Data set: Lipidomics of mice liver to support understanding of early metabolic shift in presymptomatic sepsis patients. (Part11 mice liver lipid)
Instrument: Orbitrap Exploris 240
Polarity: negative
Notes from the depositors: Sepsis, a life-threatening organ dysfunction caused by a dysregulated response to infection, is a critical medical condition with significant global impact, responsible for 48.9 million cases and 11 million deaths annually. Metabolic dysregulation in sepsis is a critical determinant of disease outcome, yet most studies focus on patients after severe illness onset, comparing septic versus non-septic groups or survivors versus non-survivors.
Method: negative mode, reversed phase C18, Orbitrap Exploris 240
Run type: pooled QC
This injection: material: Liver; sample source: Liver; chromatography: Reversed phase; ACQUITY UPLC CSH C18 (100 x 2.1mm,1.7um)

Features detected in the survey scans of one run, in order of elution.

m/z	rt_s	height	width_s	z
607.328	503	1.8e5	23	-
812.544	503	1.5e5	9	1
727.107	503	4.4e5	9	1
932.153	503	1.9e5	10	-
934.129	503	1.8e5	14	-
776.523	504	9.8e5	9	1
840.575	504	9.7e5	10	1
817.157	504	8.6e5	8	1
803.196	505	3.6e5	9	-
876.498	505	3.4e5	11	1
838.491	505	2.0e5	11	1
855.132	505	1.5e5	13	-
938.468	505	4.4e5	10	1
889.453	505	1.5e5	9	1
824.484	505	1.4e5	10	1
808.510	506	1.3e6	10	1
870.481	506	7.1e5	10	1
816.576	506	5.7e5	12	1
790.537	506	4.0e5	9	1
805.195	506	2.1e5	10	-
1006.455	506	1.7e5	11	1
854.591	507	1.0e6	14	1
798.481	507	2.2e5	10	-
981.117	507	1.5e5	7	-
953.123	508	6.2e5	9	1
935.116	508	2.9e5	13	1
863.162	508	3.4e5	7	1
1116.011	508	1.5e5	7	1
1097.086	509	7.8e5	9	1
772.528	509	3.9e5	11	1
1118.009	510	1.8e5	7	1
1108.981	511	1.4e5	17	1
242.943	515	3.4e5	48	-
304.914	515	6.7e5	85	-
310.931	516	1.5e5	44	-
812.581	517	2.6e5	11	1
1023.093	518	2.3e5	15	1
1107.980	518	2.0e5	16	-
440.889	518	2.0e5	44	-
832.511	519	1.8e5	13	-
878.591	520	2.5e5	11	1
801.127	520	1.9e5	11	1
1007.145	521	5.7e5	11	1
1026.075	521	2.6e5	10	1
288.936	521	2.2e5	70	-
843.167	521	1.9e5	16	1
752.523	521	1.5e5	9	1
205.840	522	1.8e5	41	-
833.189	523	1.6e5	9	1
869.165	525	2.8e5	9	1
816.576	526	1.4e6	11	1
884.563	527	1.7e5	11	1
838.596	528	2.7e5	13	1
219.845	529	3.7e5	43	-
887.565	529	2.3e5	10	1
372.901	530	1.8e5	43	-
207.837	531	2.0e5	39	-
221.842	531	2.5e5	42	-
1257.998	531	1.7e5	7	1
215.868	533	2.2e5	41	-
929.132	533	1.4e5	8	1
1247.103	534	4.1e5	9	1
855.595	535	3.1e5	10	1
790.499	535	2.2e5	9	1
803.103	535	1.6e5	7	1
852.470	535	1.5e5	9	1
893.153	535	2.7e5	8	1
1199.121	535	2.1e5	8	1
1268.026	535	1.4e5	9	-
1013.088	536	4.9e5	10	1
1131.133	536	3.5e5	9	1
854.591	537	6.5e5	10	-
996.083	537	4.2e5	13	1
995.076	537	4.1e5	10	-
1134.133	537	2.2e5	9	1
1206.493	537	1.5e5	12	1
1076.537	538	4.9e5	11	-
895.582	538	2.3e5	10	1
869.565	539	4.1e5	10	1
936.550	539	2.7e5	11	1
1027.522	539	2.3e5	9	-
1014.565	539	5.0e5	12	1
775.597	539	4.9e5	10	1
1010.555	539	2.5e5	8	1
1144.525	539	2.1e5	12	1
271.007	539	1.9e5	48	-
1075.165	539	1.8e5	12	-
732.105	539	1.7e5	8	1
1026.523	539	1.7e5	11	-
1008.549	540	9.9e5	10	-
890.198	540	4.3e5	9	-
930.554	540	3.7e5	10	1
998.089	540	3.6e5	14	-
934.204	540	2.6e5	10	-
962.553	540	2.5e5	10	1
462.117	540	2.3e5	8	-
1138.507	540	1.9e5	11	1
507.121	540	3.1e5	9	1
1077.539	540	2.9e5	12	1
746.116	540	2.7e5	7	1
